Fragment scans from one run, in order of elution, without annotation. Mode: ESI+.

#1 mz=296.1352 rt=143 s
```text
164.0933 = 999
278.1029 = 24
296.1356 = 252
```

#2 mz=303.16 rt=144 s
```text
166.1001 = 122
167.1034 = 574
168.1067 = 999
169.1101 = 585
170.1135 = 91
257.0921 = 28
303.1599 = 611
```

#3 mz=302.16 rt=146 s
```text
86.0962 = 23
102.0915 = 116
104.0263 = 44
123.1163 = 37
128.0703 = 23
165.0970 = 72
166.1001 = 416
167.1034 = 999
168.1068 = 917
169.1102 = 303
221.0803 = 25
228.1222 = 28
267.0850 = 39
285.0946 = 38
```

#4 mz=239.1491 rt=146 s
```text
89.0598 = 999
133.0861 = 464
151.0967 = 32
177.1124 = 47
195.1230 = 26
239.1496 = 100
```

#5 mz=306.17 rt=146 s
```text
169.1101 = 722
170.1135 = 999
171.1169 = 260
306.1694 = 805
```

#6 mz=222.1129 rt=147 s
```text
91.0540 = 21
103.0854 = 20
133.0647 = 23
147.0680 = 112
148.0761 = 35
161.0837 = 58
162.0914 = 22
176.1072 = 489
178.1224 = 22
178.1590 = 17
204.0646 = 18
204.1023 = 751
204.1390 = 37
222.1130 = 999
```

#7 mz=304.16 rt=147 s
```text
145.0972 = 23
167.1035 = 229
168.1068 = 914
169.1101 = 925
170.1135 = 298
171.1169 = 19
269.1021 = 29
304.1594 = 999
```

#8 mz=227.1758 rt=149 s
```text
79.0546 = 20
81.0700 = 14
96.0809 = 140
100.1122 = 300
113.1074 = 25
114.0915 = 96
121.0648 = 15
121.1009 = 15
135.0803 = 15
163.0756 = 17
167.0702 = 18
209.1298 = 17
209.1652 = 279
227.1757 = 999
```

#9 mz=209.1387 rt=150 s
```text
87.0442 = 35
89.0599 = 999
103.0755 = 130
107.0705 = 45
133.0861 = 346
142.0686 = 46
143.0719 = 29
147.1016 = 26
151.0967 = 78
191.0902 = 21
```

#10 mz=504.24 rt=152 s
```text
129.0651 = 224
130.0686 = 228
140.0618 = 259
141.0651 = 637
142.0686 = 999
143.0719 = 759
144.0753 = 257
172.0791 = 281
173.0826 = 304
190.0898 = 271
191.0930 = 287
208.1003 = 359
209.1038 = 392
210.1072 = 214
```

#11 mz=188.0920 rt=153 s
```text
96.0445 = 160
100.0394 = 224
100.0758 = 80
102.0915 = 108
114.0551 = 100
118.0652 = 33
128.0707 = 79
142.0501 = 245
142.0865 = 999
144.0810 = 32
146.0607 = 138
146.0813 = 480
170.0814 = 232
188.0913 = 112
```

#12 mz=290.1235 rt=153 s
```text
84.0446 = 36
96.0445 = 67
97.0287 = 21
98.0602 = 66
109.0286 = 23
126.0551 = 184
127.0392 = 23
138.0551 = 999
144.0657 = 206
168.0658 = 173
186.0763 = 121
258.1429 = 20
```

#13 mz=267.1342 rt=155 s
```text
120.0810 = 280
166.0865 = 397
167.0818 = 65
189.0909 = 43
191.1182 = 259
203.1200 = 58
217.0985 = 62
221.1306 = 131
222.1132 = 48
235.1081 = 366
249.0889 = 62
249.1246 = 291
250.1059 = 69
267.1348 = 999
```

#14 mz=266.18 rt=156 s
```text
202.0862 = 118
204.1026 = 76
206.0817 = 88
206.1178 = 114
220.0974 = 132
220.1327 = 205
230.0818 = 81
230.1185 = 87
234.0762 = 113
234.1116 = 122
248.0912 = 313
248.1283 = 999
248.1660 = 100
249.1225 = 116
```

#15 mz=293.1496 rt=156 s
```text
125.0599 = 27
138.0549 = 23
139.0587 = 20
157.0863 = 147
159.0807 = 19
216.1234 = 55
231.1497 = 21
233.0927 = 21
247.1075 = 20
247.1451 = 79
261.1234 = 34
275.1030 = 40
275.1392 = 155
293.1505 = 999
```

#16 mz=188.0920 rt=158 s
```text
96.0444 = 154
100.0394 = 220
100.0757 = 100
102.0915 = 120
114.0551 = 134
125.0962 = 267
128.0707 = 185
142.0500 = 281
142.0864 = 999
146.0612 = 96
146.0813 = 524
153.0917 = 110
170.0813 = 275
188.0919 = 196
```

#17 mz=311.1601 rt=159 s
```text
124.0757 = 54
138.0552 = 127
156.0656 = 40
179.1182 = 344
205.1247 = 39
249.1603 = 218
265.1187 = 45
275.1031 = 71
275.1393 = 169
293.1137 = 161
293.1499 = 223
294.0975 = 47
294.1357 = 46
311.1608 = 999
```

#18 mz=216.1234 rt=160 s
```text
86.0602 = 81
87.0806 = 227
97.0649 = 202
98.0601 = 75
100.0758 = 131
111.0807 = 157
124.0758 = 120
125.0599 = 477
139.0754 = 295
142.0864 = 240
156.1023 = 82
157.0862 = 999
170.0809 = 104
216.1225 = 293
```

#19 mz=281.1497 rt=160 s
```text
122.0714 = 41
123.0792 = 60
124.0759 = 45
147.0919 = 43
165.1021 = 38
195.1130 = 30
218.1168 = 31
235.1104 = 32
235.1454 = 36
245.1300 = 61
263.1034 = 55
263.1390 = 245
264.1228 = 57
281.1501 = 999
```

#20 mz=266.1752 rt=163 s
```text
85.0288 = 12
178.0854 = 18
202.1220 = 21
220.0968 = 28
220.1332 = 19
230.1007 = 18
234.0773 = 14
234.1141 = 12
248.0894 = 29
248.1290 = 188
248.1654 = 18
249.1251 = 16
252.0879 = 13
266.1762 = 999
```

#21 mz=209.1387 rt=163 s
```text
89.0599 = 641
103.0755 = 999
119.0857 = 24
121.0859 = 26
133.0860 = 225
135.0805 = 23
147.0817 = 29
147.1018 = 60
149.0600 = 24
163.0754 = 31
163.1234 = 44
168.0658 = 44
191.0884 = 40
191.1253 = 24
```

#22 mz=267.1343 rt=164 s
```text
89.0598 = 29
99.0442 = 79
117.0549 = 49
124.0760 = 23
133.1016 = 23
143.0704 = 97
161.0963 = 26
203.1198 = 54
221.1307 = 67
231.1136 = 182
249.1240 = 471
249.1591 = 25
250.1073 = 64
267.1346 = 999
```

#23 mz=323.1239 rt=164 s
```text
187.0876 = 59
255.0768 = 113
259.1068 = 35
260.0923 = 34
261.1242 = 48
273.0872 = 167
277.1179 = 63
287.1027 = 275
287.1382 = 40
291.0976 = 338
291.1322 = 35
305.1131 = 362
305.1498 = 125
323.1237 = 999
```

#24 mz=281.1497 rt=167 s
```text
123.0801 = 10
147.0918 = 173
161.0965 = 11
165.1028 = 26
189.0912 = 12
218.1176 = 14
235.1075 = 11
235.1452 = 20
245.1276 = 17
249.1247 = 16
263.1039 = 30
263.1391 = 140
264.1231 = 27
281.1495 = 999
```

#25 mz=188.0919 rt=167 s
```text
82.0290 = 51
86.0602 = 186
96.0445 = 194
98.0602 = 29
100.0394 = 25
114.0551 = 413
128.0707 = 999
129.0547 = 32
142.0501 = 59
142.0865 = 140
146.0814 = 894
156.0657 = 404
170.0813 = 42
188.0921 = 108
```

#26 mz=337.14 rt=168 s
```text
172.0607 = 94
213.0919 = 64
273.1195 = 64
274.1097 = 94
275.1392 = 66
277.1194 = 91
291.1313 = 105
301.1158 = 100
302.1029 = 57
305.1133 = 116
319.1284 = 448
319.1657 = 81
320.1027 = 63
337.1396 = 999
```

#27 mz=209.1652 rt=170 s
```text
82.0654 = 122
83.0858 = 225
100.1122 = 938
103.0758 = 59
110.0602 = 160
119.0856 = 52
127.0867 = 121
135.0807 = 56
139.0865 = 266
147.0810 = 56
163.0759 = 72
164.1072 = 180
192.1025 = 116
209.1649 = 999
```

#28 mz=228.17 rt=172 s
```text
83.0857 = 43
84.0890 = 38
100.1122 = 999
101.1155 = 929
210.1685 = 613
```

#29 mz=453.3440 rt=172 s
```text
100.1122 = 388
209.1652 = 241
227.1757 = 999
```

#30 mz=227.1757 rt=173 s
```text
83.0857 = 41
100.1121 = 999
209.1651 = 331
227.1757 = 464
```

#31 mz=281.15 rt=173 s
```text
147.0918 = 189
165.1026 = 36
175.1121 = 16
192.1023 = 22
217.0861 = 19
217.1361 = 16
235.1458 = 28
245.1276 = 19
249.0943 = 37
249.1237 = 25
263.1032 = 53
263.1391 = 176
264.1238 = 32
281.1498 = 999
```

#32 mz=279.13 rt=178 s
```text
95.0495 = 111
145.1021 = 78
149.0236 = 237
173.0970 = 103
216.1035 = 78
233.1336 = 119
234.1138 = 99
235.1456 = 105
243.1167 = 117
244.0979 = 78
247.1084 = 140
261.1246 = 999
261.1609 = 159
262.1089 = 99
```

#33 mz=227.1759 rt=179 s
```text
83.0858 = 46
100.1122 = 999
209.1653 = 306
227.1758 = 461
```

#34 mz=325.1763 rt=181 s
```text
108.0809 = 96
124.0759 = 170
136.0760 = 999
153.1025 = 662
155.0706 = 190
173.0962 = 103
190.1230 = 89
218.1180 = 249
250.1440 = 140
278.1391 = 503
307.1281 = 228
307.1655 = 147
308.1137 = 81
325.1789 = 609
```

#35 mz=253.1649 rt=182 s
```text
87.0443 = 40
89.0599 = 999
103.0755 = 76
133.0861 = 326
147.1018 = 50
151.0968 = 76
177.1124 = 48
```

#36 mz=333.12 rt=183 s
```text
79.0546 = 16
105.0700 = 8
113.0601 = 8
131.0856 = 8
165.0913 = 9
217.1042 = 8
275.1103 = 253
287.1085 = 8
289.1557 = 18
301.1187 = 8
315.0972 = 16
315.1328 = 55
315.1671 = 12
333.1155 = 999
```

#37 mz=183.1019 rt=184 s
```text
93.0701 = 253
95.0857 = 292
97.0650 = 282
99.0442 = 999
113.9639 = 236
123.0807 = 557
124.0760 = 505
125.0600 = 722
137.0963 = 583
147.0808 = 221
155.1069 = 357
165.0906 = 743
165.1100 = 317
183.1009 = 696
```

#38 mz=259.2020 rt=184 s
```text
83.0858 = 31
100.1123 = 761
111.0442 = 63
115.0756 = 28
117.1388 = 72
143.0706 = 17
209.1653 = 185
210.1492 = 49
227.1758 = 88
259.2022 = 999
```

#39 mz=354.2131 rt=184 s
```text
89.0599 = 96
114.0914 = 88
116.0708 = 478
160.0972 = 495
176.1286 = 113
204.1234 = 999
220.1544 = 122
248.1497 = 480
292.1758 = 72
326.2181 = 120
336.1095 = 101
336.1484 = 78
336.2043 = 212
337.1372 = 100
```

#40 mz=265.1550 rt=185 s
```text
122.0716 = 37
123.0794 = 44
124.0759 = 18
126.0916 = 16
142.0867 = 16
188.1191 = 16
203.1552 = 14
219.1499 = 161
220.0973 = 14
229.1358 = 26
237.1716 = 46
247.1126 = 27
247.1446 = 647
265.1544 = 999
```

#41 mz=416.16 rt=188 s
```text
271.0980 = 226
273.1140 = 206
289.1085 = 346
317.1034 = 511
317.1393 = 225
335.1138 = 679
335.1500 = 190
345.0984 = 288
353.1249 = 352
363.1090 = 562
363.1461 = 261
381.1172 = 999
381.1565 = 189
399.1267 = 325
```

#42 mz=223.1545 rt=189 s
```text
87.0443 = 54
89.0599 = 999
95.0494 = 46
101.0599 = 27
103.0755 = 439
107.0705 = 95
117.0913 = 45
129.1387 = 48
147.1018 = 153
149.0237 = 36
161.1179 = 24
165.1124 = 69
170.1082 = 27
188.1187 = 86
```

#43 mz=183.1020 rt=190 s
```text
93.0701 = 357
95.0857 = 351
97.0650 = 423
99.0442 = 999
113.9639 = 262
119.0858 = 241
123.0807 = 675
125.0600 = 881
137.0964 = 643
147.0807 = 239
155.1069 = 323
165.0914 = 850
168.0606 = 189
183.1014 = 725
```

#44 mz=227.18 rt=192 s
```text
83.0858 = 46
100.1122 = 999
149.0606 = 36
163.0758 = 46
165.0874 = 45
167.0707 = 40
181.0838 = 77
183.0999 = 36
192.0694 = 89
192.1319 = 165
198.1085 = 97
209.0791 = 38
209.0964 = 186
209.1652 = 327
```

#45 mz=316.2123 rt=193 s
```text
81.0702 = 55
84.0811 = 36
102.0915 = 999
115.0391 = 41
123.1170 = 213
128.1071 = 41
184.1699 = 22
316.2143 = 519
```

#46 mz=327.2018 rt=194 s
```text
87.0443 = 29
89.0599 = 999
133.0862 = 582
177.1125 = 111
283.1751 = 21
327.2018 = 85
```

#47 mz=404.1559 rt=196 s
```text
87.0443 = 999
89.0599 = 142
95.0492 = 56
113.0598 = 117
131.0706 = 136
133.0862 = 98
175.0971 = 99
277.1078 = 63
305.1018 = 86
323.1133 = 116
333.0971 = 64
351.1081 = 145
351.1457 = 51
369.1186 = 115
```

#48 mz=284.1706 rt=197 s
```text
87.0443 = 22
89.0599 = 169
103.0391 = 20
117.0548 = 999
133.0861 = 156
161.0812 = 59
207.1230 = 23
267.1442 = 220
```

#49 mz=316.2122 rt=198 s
```text
81.0701 = 57
84.0810 = 40
102.0915 = 999
115.0391 = 40
123.1170 = 219
128.1071 = 43
316.2128 = 533
```

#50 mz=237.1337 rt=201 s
```text
87.0443 = 222
89.0599 = 115
99.0442 = 999
117.0548 = 60
131.0705 = 60
133.0861 = 40
205.1076 = 67
237.1304 = 29
```

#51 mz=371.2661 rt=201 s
```text
100.0758 = 63
100.1123 = 155
111.0443 = 91
128.0708 = 193
182.1543 = 261
209.1655 = 109
210.1493 = 999
227.1760 = 247
228.1599 = 70
244.2024 = 178
336.2287 = 72
337.2127 = 328
354.2395 = 360
371.2661 = 249
```

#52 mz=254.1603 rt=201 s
```text
87.0443 = 197
89.0599 = 115
99.0442 = 999
117.0548 = 68
131.0705 = 94
133.0862 = 68
205.1075 = 227
237.1338 = 219
```

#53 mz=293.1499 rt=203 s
```text
124.0758 = 22
138.0552 = 20
138.0917 = 27
150.0915 = 29
229.1354 = 64
233.1303 = 33
247.1443 = 71
257.1298 = 28
258.1127 = 42
261.1234 = 46
275.1062 = 30
275.1393 = 626
276.1230 = 63
293.1501 = 999
```

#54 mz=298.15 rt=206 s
```text
87.0443 = 29
89.0599 = 37
103.0391 = 148
103.0755 = 187
117.0548 = 999
161.0813 = 47
221.1020 = 20
223.1182 = 77
235.1177 = 48
280.1189 = 23
280.1550 = 20
281.1236 = 40
```

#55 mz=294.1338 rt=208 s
```text
138.1281 = 26
202.0867 = 21
202.1222 = 27
216.1024 = 24
230.1179 = 195
248.1275 = 118
258.1113 = 50
262.1063 = 40
276.1227 = 999
276.1959 = 31
294.1334 = 696
```

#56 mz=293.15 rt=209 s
```text
173.0959 = 19
229.1332 = 26
231.1509 = 38
233.1322 = 23
247.1069 = 18
247.1451 = 142
248.1276 = 20
249.1603 = 32
257.1297 = 44
261.1237 = 51
275.1040 = 25
275.1392 = 487
276.1238 = 29
293.1501 = 999
```

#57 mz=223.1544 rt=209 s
```text
89.0599 = 999
107.0856 = 22
117.0912 = 812
133.0861 = 310
135.0805 = 27
149.0237 = 27
149.0962 = 21
161.1176 = 39
177.0897 = 25
177.1124 = 24
179.1280 = 29
205.0617 = 28
205.0986 = 23
223.1511 = 125
```

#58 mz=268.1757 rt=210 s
```text
87.0443 = 999
89.0599 = 226
99.0442 = 48
103.0756 = 71
117.0547 = 46
131.0705 = 329
133.0862 = 93
175.0968 = 86
177.1124 = 54
191.0915 = 53
219.1232 = 209
236.1496 = 53
237.1340 = 65
251.1499 = 50
```

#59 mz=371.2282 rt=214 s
```text
87.0443 = 39
89.0599 = 999
133.0862 = 590
177.1125 = 131
371.2306 = 44
```

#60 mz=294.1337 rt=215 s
```text
87.0442 = 70
137.0962 = 29
155.1069 = 178
216.1028 = 33
230.1180 = 138
241.1440 = 93
247.0828 = 31
248.0912 = 45
248.1283 = 94
250.1438 = 25
258.1126 = 28
259.1543 = 41
276.1229 = 964
294.1335 = 999
```

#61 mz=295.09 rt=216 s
```text
135.0664 = 36
210.0700 = 23
220.0782 = 60
246.0572 = 86
247.0651 = 25
251.0965 = 502
259.0648 = 32
263.1427 = 35
277.0757 = 999
277.1240 = 47
277.1549 = 31
295.0857 = 253
```

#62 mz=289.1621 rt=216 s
```text
119.0855 = 5
125.0960 = 5
176.0916 = 5
214.1106 = 6
229.1352 = 25
242.1053 = 6
243.1390 = 5
257.1288 = 241
271.1081 = 31
271.1423 = 6
289.1619 = 999
```

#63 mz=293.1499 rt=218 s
```text
138.0915 = 68
159.1171 = 63
187.1118 = 55
220.0972 = 54
230.1182 = 64
243.1144 = 55
247.1429 = 60
248.1286 = 209
261.1237 = 139
265.1549 = 88
275.1019 = 92
275.1388 = 269
276.1236 = 80
293.1504 = 999
```

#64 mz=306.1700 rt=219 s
```text
96.0809 = 122
119.0857 = 19
173.0598 = 15
177.0914 = 14
205.0865 = 38
214.0863 = 23
228.1386 = 82
253.1073 = 13
256.1335 = 120
260.1649 = 44
274.1441 = 193
288.1258 = 18
288.1596 = 161
306.1693 = 999
```

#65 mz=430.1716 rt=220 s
```text
87.0443 = 330
89.0598 = 318
289.1075 = 373
303.1225 = 390
317.1023 = 266
331.1179 = 608
335.1126 = 333
349.0913 = 288
349.1290 = 646
359.1130 = 478
367.1424 = 381
377.1241 = 795
395.1347 = 999
413.1459 = 300
```

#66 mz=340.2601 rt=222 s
```text
96.0809 = 197
113.1074 = 104
114.0915 = 210
209.1652 = 491
226.1918 = 59
227.1758 = 219
322.2492 = 999
340.2599 = 894
```

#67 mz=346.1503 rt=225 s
```text
214.1094 = 20
241.0977 = 167
242.1054 = 60
255.1140 = 42
283.1081 = 60
287.1395 = 39
315.1341 = 999
329.1465 = 21
```

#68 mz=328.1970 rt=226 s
```text
87.0442 = 42
89.0599 = 265
103.0390 = 25
117.0548 = 999
131.0705 = 21
133.0861 = 158
161.0812 = 80
177.1124 = 58
311.1706 = 177
```

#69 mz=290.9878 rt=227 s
```text
103.0544 = 55
104.0623 = 67
121.0650 = 29
126.1012 = 30
131.0494 = 221
132.0572 = 136
133.0650 = 80
149.0600 = 236
163.0757 = 118
164.0835 = 999
245.1281 = 25
259.1439 = 25
273.1223 = 25
290.9878 = 35
```

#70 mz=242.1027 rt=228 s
```text
94.0653 = 32
122.0604 = 31
124.0755 = 45
136.0760 = 39
138.0916 = 41
164.0705 = 94
182.0812 = 230
192.0657 = 237
196.0966 = 43
210.0765 = 999
224.0922 = 60
224.1274 = 50
224.1643 = 49
242.0999 = 52
```

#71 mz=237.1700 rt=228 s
```text
85.0651 = 21
87.0806 = 32
101.0600 = 48
103.0755 = 999
117.0912 = 154
121.0861 = 40
153.0550 = 28
160.0690 = 22
161.1176 = 129
179.1279 = 35
205.1344 = 29
237.1679 = 127
```

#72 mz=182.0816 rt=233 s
```text
91.0545 = 24
93.0701 = 35
94.0652 = 82
108.0810 = 303
122.0602 = 544
126.0916 = 32
136.0760 = 999
140.0707 = 41
154.0866 = 909
164.0708 = 211
164.1070 = 22
182.0815 = 743
```

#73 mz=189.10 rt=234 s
```text
87.0443 = 49
99.0820 = 52
106.0653 = 58
113.0977 = 251
114.1010 = 150
127.0770 = 390
128.0804 = 269
128.0892 = 44
134.0600 = 44
142.0961 = 999
143.0993 = 295
160.1067 = 928
161.1098 = 238
171.0937 = 228
```

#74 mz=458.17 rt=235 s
```text
313.1061 = 329
331.1179 = 443
345.0964 = 323
359.1100 = 529
359.1524 = 431
363.1089 = 320
377.1219 = 775
377.1649 = 393
387.1453 = 451
395.1308 = 488
405.1130 = 822
405.1570 = 466
423.1228 = 999
423.1715 = 367
```

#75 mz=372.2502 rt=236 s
```text
100.1122 = 129
111.0443 = 85
128.0708 = 147
182.1543 = 262
210.1493 = 999
227.1759 = 114
228.1599 = 208
245.1862 = 94
319.1175 = 67
337.1280 = 99
337.2123 = 360
354.2391 = 153
355.2230 = 173
372.2506 = 141
```

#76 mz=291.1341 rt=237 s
```text
124.0759 = 408
136.0762 = 44
200.1077 = 57
202.1230 = 44
215.1196 = 34
217.0998 = 37
228.1028 = 79
230.1209 = 49
245.1291 = 999
246.1129 = 92
247.1450 = 67
273.1239 = 376
274.1077 = 192
291.1343 = 987
```

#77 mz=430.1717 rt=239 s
```text
89.0599 = 263
99.0440 = 271
289.1075 = 249
303.1227 = 343
331.1180 = 590
335.1133 = 288
349.1290 = 711
359.1121 = 347
359.1490 = 256
367.1399 = 360
377.1239 = 687
377.1678 = 297
395.1338 = 999
413.1447 = 372
```

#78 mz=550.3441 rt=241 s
```text
83.0497 = 37
87.0442 = 129
89.0599 = 999
99.0445 = 42
101.0599 = 159
133.0861 = 895
145.0863 = 97
170.1183 = 41
177.1127 = 210
210.1119 = 35
212.1190 = 95
239.1490 = 78
283.1746 = 77
533.3181 = 141
```

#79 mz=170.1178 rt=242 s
```text
79.0545 = 380
81.0701 = 125
83.0857 = 551
93.0700 = 185
97.1013 = 999
100.1121 = 133
107.0856 = 954
124.1122 = 529
125.0962 = 985
135.0805 = 450
142.1228 = 331
152.1071 = 136
153.0911 = 206
170.1177 = 722
```

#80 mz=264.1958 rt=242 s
```text
98.0966 = 82
107.0857 = 79
117.1010 = 10
121.1014 = 264
123.1171 = 42
124.1123 = 127
125.0963 = 9
149.0963 = 66
167.1069 = 70
184.1698 = 16
220.2066 = 39
246.1135 = 11
246.1860 = 14
264.1961 = 999
```

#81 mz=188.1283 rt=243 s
```text
79.0545 = 59
83.0858 = 98
93.0700 = 39
97.1014 = 226
107.0857 = 285
109.1013 = 25
124.1123 = 124
125.0963 = 344
135.0806 = 250
142.1229 = 179
152.1073 = 112
153.0913 = 187
170.1178 = 999
171.0944 = 32
```

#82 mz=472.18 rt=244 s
```text
313.1445 = 307
327.1226 = 446
331.1185 = 298
345.1336 = 311
355.1180 = 312
359.1140 = 331
373.1273 = 619
373.1670 = 336
377.1248 = 287
391.1396 = 833
401.1188 = 424
409.1553 = 414
419.1317 = 985
437.1447 = 999
```

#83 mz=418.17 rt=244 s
```text
259.0972 = 348
273.1139 = 329
277.1072 = 359
301.1069 = 385
305.1020 = 402
319.1179 = 680
323.1130 = 374
337.1279 = 838
347.1148 = 374
347.1469 = 328
351.1093 = 349
355.1387 = 466
365.1232 = 999
383.1342 = 997
```

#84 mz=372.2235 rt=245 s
```text
87.0443 = 38
89.0599 = 283
100.1122 = 31
117.0548 = 999
133.0862 = 245
161.0812 = 115
177.1124 = 59
273.1122 = 23
291.1222 = 27
309.1331 = 22
319.1171 = 32
337.1278 = 49
355.1395 = 24
355.1959 = 129
```

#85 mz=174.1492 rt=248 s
```text
79.0545 = 118
81.0702 = 396
83.0494 = 112
86.0602 = 98
93.0700 = 339
95.0857 = 205
97.0650 = 242
97.1013 = 523
100.0758 = 139
111.1170 = 200
114.1279 = 61
121.1014 = 642
139.1120 = 999
156.1386 = 218
```

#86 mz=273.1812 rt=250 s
```text
96.0809 = 502
100.0758 = 90
111.0442 = 92
114.0916 = 919
128.0708 = 201
129.0912 = 398
146.1178 = 147
178.1230 = 128
180.1386 = 76
206.1180 = 477
224.1286 = 847
228.1599 = 376
256.1547 = 999
273.1823 = 170
```

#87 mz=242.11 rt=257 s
```text
109.0583 = 27
110.0616 = 40
137.0726 = 98
138.0760 = 62
164.0554 = 20
166.0710 = 338
167.0744 = 100
183.0701 = 54
184.0732 = 68
192.0694 = 44
193.0536 = 274
210.0802 = 999
242.1062 = 649
```

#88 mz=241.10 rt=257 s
```text
109.0578 = 31
121.0649 = 25
136.0693 = 61
137.0725 = 74
165.0677 = 264
166.0710 = 141
181.0865 = 34
182.0665 = 36
183.0699 = 56
191.0664 = 38
192.0502 = 257
195.1016 = 28
209.0769 = 999
241.1032 = 656
```

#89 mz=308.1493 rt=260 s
```text
188.1075 = 23
202.0867 = 21
202.1228 = 33
216.1021 = 33
230.1180 = 298
234.1122 = 24
244.0963 = 27
258.1132 = 64
262.1098 = 22
262.1444 = 97
267.1693 = 21
276.1233 = 142
290.1388 = 999
308.1492 = 847
```

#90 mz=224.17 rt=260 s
```text
83.0679 = 423
84.0713 = 243
85.0835 = 243
87.0716 = 223
88.0750 = 383
98.0868 = 268
112.1024 = 833
113.1058 = 816
127.1215 = 999
128.1248 = 414
131.0890 = 246
156.1198 = 724
160.1237 = 479
161.1270 = 322
```

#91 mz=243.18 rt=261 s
```text
83.0679 = 150
84.0712 = 246
88.0750 = 140
101.0420 = 223
113.1058 = 775
114.1092 = 468
128.1248 = 999
129.1282 = 251
131.1164 = 157
132.0923 = 195
139.1126 = 151
157.1232 = 856
175.1338 = 205
189.1494 = 159
```

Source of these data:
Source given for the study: environmental samples
Acquired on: Q Exactive
Material: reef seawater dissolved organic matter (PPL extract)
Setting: coral reef, Moorea
Extract: solid-phase extraction (PPL)
Dataset: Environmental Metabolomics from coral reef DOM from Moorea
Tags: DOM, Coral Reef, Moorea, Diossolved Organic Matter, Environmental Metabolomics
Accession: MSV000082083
